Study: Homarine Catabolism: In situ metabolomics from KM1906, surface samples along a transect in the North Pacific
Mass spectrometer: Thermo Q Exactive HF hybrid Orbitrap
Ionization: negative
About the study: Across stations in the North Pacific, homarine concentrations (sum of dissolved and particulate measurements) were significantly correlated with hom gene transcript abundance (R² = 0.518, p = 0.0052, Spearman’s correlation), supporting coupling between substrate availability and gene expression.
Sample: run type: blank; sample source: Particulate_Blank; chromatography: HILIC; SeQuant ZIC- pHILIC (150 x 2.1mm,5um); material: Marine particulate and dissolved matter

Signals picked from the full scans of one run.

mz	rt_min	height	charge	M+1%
174.961	11.95	6.1e4	-	-
123.987	11.95	5.7e4	-	-
174.940	11.95	5.3e4	-	-
72.992	11.95	5.3e4	-	-
80.916	11.96	2.5e5	-	-
63.961	11.96	4.7e4	-	-
123.942	11.96	3.4e4	-	-
157.051	11.98	1.2e5	-	-
112.998	11.98	7.5e4	-	-
123.901	11.99	1.5e5	-	-
283.630	11.99	5.6e4	-	-
194.905	12.01	3.2e5	-	-
145.051	12.01	2.5e5	-	-
148.051	12.01	1.5e5	-	-
171.067	12.01	1.4e5	-	-
130.040	12.01	1.4e5	-	-
131.035	12.01	1.4e5	-	-
93.008	12.01	8.0e4	-	-
220.944	12.01	7.3e4	-	-
258.944	12.01	7.3e4	-	-
189.077	12.01	6.6e4	-	-
173.082	12.01	6.3e4	-	-
74.024	12.01	5.9e4	-	-
293.177	12.01	5.5e4	-	-
100.039	12.01	4.7e4	-	-
81.045	12.02	1.5e5	-	-
133.051	12.02	9.3e4	-	-
107.024	12.02	7.8e4	-	-
139.937	12.02	5.8e4	-	-
255.924	12.02	5.7e4	-	-
172.006	12.02	4.3e4	-	-
61.036	12.04	5.9e4	-	-
195.947	12.04	4.6e4	-	-
227.202	12.05	6.1e4	-	-
93.017	12.05	6.0e4	-	-
61.017	12.08	3.0e5	-	-
88.003	12.08	5.1e4	-	-
61.001	12.10	2.4e5	-	-
192.951	12.10	1.0e5	-	-
63.961	12.10	5.3e4	-	-
288.958	12.11	7.0e4	-	-
206.163	12.11	6.4e4	-	-
339.200	12.11	5.7e4	-	-
158.016	12.11	3.9e4	-	-
61.017	12.14	1.3e5	-	-
91.021	12.16	2.4e5	-	-
100.984	12.16	2.2e5	-	-
206.952	12.19	5.3e4	-	-
253.924	12.19	5.1e4	-	-
152.035	12.19	3.8e4	-	-
135.960	12.20	1.2e5	-	-
180.957	12.20	7.0e4	-	-
112.998	12.20	6.7e4	-	-
238.949	12.20	6.5e4	-	-
141.965	12.20	5.6e4	-	-
288.958	12.20	5.3e4	-	-
322.919	12.20	3.9e4	-	-
130.040	12.22	1.2e5	-	-
137.035	12.22	6.3e4	-	-
123.922	12.22	4.4e4	-	-
270.929	12.22	3.8e4	-	-
173.977	12.23	7.6e4	-	-
227.201	12.23	6.9e4	-	-
87.019	12.23	3.7e4	-	-
123.901	12.25	1.4e5	-	-
163.062	12.25	1.3e5	-	-
133.051	12.25	9.0e4	-	-
175.062	12.25	8.7e4	-	-
107.024	12.25	7.7e4	-	-
144.056	12.25	6.4e4	-	-
108.019	12.25	6.0e4	-	-
165.040	12.27	3.9e4	-	-
339.904	12.28	5.9e4	-	-
117.928	12.28	3.5e4	-	-
107.043	12.30	1.1e5	-	-
82.040	12.30	1.0e5	-	-
124.051	12.30	7.0e4	-	-
110.035	12.30	6.3e4	-	-
220.944	12.30	6.1e4	-	-
102.055	12.30	5.8e4	-	-
183.945	12.30	5.4e4	-	-
177.078	12.30	5.3e4	-	-
172.007	12.31	4.5e4	-	-
162.967	12.31	4.3e4	-	-
123.946	12.33	4.0e4	-	-
131.035	12.34	1.6e5	-	-
132.056	12.36	3.4e5	-	-
91.029	12.36	2.0e5	-	-
230.967	12.36	5.7e4	-	-
146.024	12.36	5.1e4	-	-
206.163	12.37	6.7e4	-	-
186.078	12.37	6.5e4	-	-
191.056	12.37	3.8e4	-	-
100.039	12.37	3.5e4	-	-
284.268	12.39	1.1e5	-	-
227.040	12.39	8.4e4	-	-
93.017	12.40	4.9e4	-	-
61.027	12.40	4.0e4	-	-
156.943	12.43	7.7e4	-	-
61.017	12.46	2.5e5	-	-
